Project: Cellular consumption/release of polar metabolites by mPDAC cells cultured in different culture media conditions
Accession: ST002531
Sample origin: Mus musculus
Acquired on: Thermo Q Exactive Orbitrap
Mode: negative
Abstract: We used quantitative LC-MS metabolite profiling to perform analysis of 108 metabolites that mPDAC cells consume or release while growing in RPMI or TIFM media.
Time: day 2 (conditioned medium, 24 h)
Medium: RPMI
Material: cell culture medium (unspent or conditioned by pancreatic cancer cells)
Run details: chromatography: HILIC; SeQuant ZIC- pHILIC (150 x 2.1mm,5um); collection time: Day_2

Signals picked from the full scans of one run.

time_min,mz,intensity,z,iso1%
0.13,84.010,5.4e5,-,-
0.40,104.000,7.6e5,-,-
0.54,94.981,4.3e6,-,-
0.56,104.000,7.9e5,-,-
0.58,96.971,5.8e5,-,-
0.64,116.929,9.0e5,-,-
0.68,94.981,4.4e6,-,-
0.70,104.000,9.1e5,-,-
0.70,116.929,9.0e5,-,-
0.70,96.971,5.8e5,-,-
0.74,116.929,8.6e5,-,-
0.90,100.986,4.5e5,-,-
1.00,104.000,8.4e5,-,-
1.02,96.971,6.0e5,-,-
1.05,116.929,8.0e5,-,-
1.15,94.981,4.3e6,-,-
1.19,100.986,4.6e5,-,-
1.35,94.981,4.3e6,-,-
1.35,96.971,5.4e5,-,-
1.41,104.000,9.4e5,-,-
1.69,116.929,8.2e5,-,-
1.71,104.000,1.0e6,-,-
1.77,94.981,4.5e6,-,-
1.81,779.655,4.2e5,-,-
1.83,777.640,9.8e5,1,18
1.83,886.714,8.5e5,1,22
1.83,876.674,4.7e5,-,-
1.83,798.641,4.6e5,-,-
1.83,883.694,4.3e5,-,-
1.83,856.676,2.8e5,-,-
1.85,697.299,1.4e6,1,44
1.85,473.286,1.2e6,1,38
1.85,489.281,6.4e5,1,26
1.85,535.287,4.8e5,1,35
1.85,781.670,3.0e5,-,-
1.85,881.678,2.4e5,-,-
1.87,655.428,4.5e5,1,45
1.87,858.692,4.4e5,-,-
1.87,783.686,3.4e5,-,-
1.89,884.699,1.5e6,1,22
1.89,882.683,7.5e5,-,-
1.89,888.729,5.0e5,-,-
1.89,860.706,3.9e5,-,-
1.89,776.636,2.5e5,-,-
1.91,696.576,8.9e5,1,23
1.91,723.604,8.7e5,-,-
1.91,353.218,7.0e5,-,-
1.91,423.935,4.5e5,-,-
1.91,367.234,3.4e5,-,-
1.91,395.248,3.2e5,-,-
1.91,279.166,2.7e5,-,-
1.91,715.617,2.4e5,-,-
1.93,329.272,9.2e6,-,-
1.93,339.203,3.1e6,1,21
1.93,401.294,2.1e6,1,25
1.93,293.182,1.2e6,-,-
1.93,713.583,7.5e5,-,-
1.93,311.298,7.0e5,1,26
1.93,684.504,5.0e5,-,-
1.93,384.315,4.9e5,-,-
1.93,400.310,4.4e5,-,-
1.95,283.266,8.2e7,1,19
1.95,357.304,6.1e6,1,23
1.95,373.263,2.7e6,1,24
1.95,393.281,2.2e6,1,23
1.95,387.188,1.5e6,1,22
1.95,255.246,9.0e5,-,-
1.95,375.315,7.2e5,1,28
1.95,231.168,4.6e5,-,-
1.95,669.483,4.5e5,1,46
1.95,159.502,4.4e5,-,-
1.95,700.444,4.2e5,1,53
1.95,373.280,3.7e5,-,-
1.95,307.197,3.7e5,-,-
1.95,638.000,3.1e5,-,-
1.95,712.585,3.0e5,-,-
1.95,741.613,2.7e5,-,-
1.95,523.371,2.4e5,-,-
1.97,325.187,3.2e7,1,18
1.97,311.171,1.2e7,1,17
1.97,265.150,6.6e6,1,13
1.97,365.249,1.1e6,-,-
1.97,685.552,8.1e5,-,-
1.97,356.284,7.7e5,-,-
1.97,655.468,7.6e5,1,43
1.97,269.250,5.7e5,-,-
1.97,694.576,5.0e5,-,-
1.97,753.648,4.2e5,-,-
1.97,273.129,4.0e5,-,-
1.97,666.542,4.0e5,-,-
1.97,299.311,3.3e5,-,-
1.97,371.283,3.3e5,-,-
1.97,429.198,3.1e5,-,-
1.97,70.818,2.5e5,-,-
1.97,323.171,2.5e5,-,-
1.99,255.235,1.6e8,1,17
1.99,297.155,6.0e6,1,18
1.99,374.248,2.4e6,1,27
1.99,695.572,2.1e6,-,-
1.99,330.276,2.1e6,1,13
